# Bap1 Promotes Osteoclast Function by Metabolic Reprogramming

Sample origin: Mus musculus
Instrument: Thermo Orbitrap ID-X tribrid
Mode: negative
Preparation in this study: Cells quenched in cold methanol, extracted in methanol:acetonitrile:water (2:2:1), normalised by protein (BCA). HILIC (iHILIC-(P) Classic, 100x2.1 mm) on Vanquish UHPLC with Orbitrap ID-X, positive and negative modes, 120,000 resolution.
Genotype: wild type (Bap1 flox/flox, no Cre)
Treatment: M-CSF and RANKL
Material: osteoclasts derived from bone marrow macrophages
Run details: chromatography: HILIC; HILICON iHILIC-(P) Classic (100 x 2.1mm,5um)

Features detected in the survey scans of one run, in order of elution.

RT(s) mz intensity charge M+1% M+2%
115 81.953 5.1e3 - - -
115 447.951 5.0e3 - - -
115 77.015 4.9e3 - - -
115 585.347 4.6e3 - - -
115 255.633 4.4e3 - - -
115 363.572 4.0e3 - - -
115 151.442 3.4e3 - - -
115 442.234 3.2e3 - - -
115 152.565 3.2e3 - - -
115 539.218 2.9e3 - - -
115 136.892 2.5e3 - - -
115 82.961 1.6e3 - - -
117 173.984 1.6e4 - - -
117 353.085 1.5e4 - - -
117 173.497 1.4e4 - - -
117 135.945 1.4e4 - - -
117 79.957 1.1e4 - - -
117 253.060 9.3e3 - - -
117 412.223 8.9e3 - - -
117 315.168 8.1e3 - - -
117 195.045 5.4e3 - - -
117 112.999 4.4e3 - - -
117 356.663 3.4e3 - - -
117 165.067 2.6e3 - - -
117 260.126 2.4e3 - - -
117 229.083 2.4e3 - - -
118 152.010 1.1e4 - - -
118 447.954 7.7e3 - - -
118 600.300 5.8e3 - - -
118 335.137 4.7e3 - - -
118 559.248 3.7e3 - - -
118 485.234 3.3e3 - - -
118 116.930 2.3e3 - - -
120 152.015 9.3e3 - - -
120 506.093 3.6e3 - - -
120 446.956 2.1e3 - - -
120 370.092 2.0e3 - - -
120 83.026 1.9e3 - - -
122 107.050 2.4e3 - - -
122 162.023 2.1e3 - - -
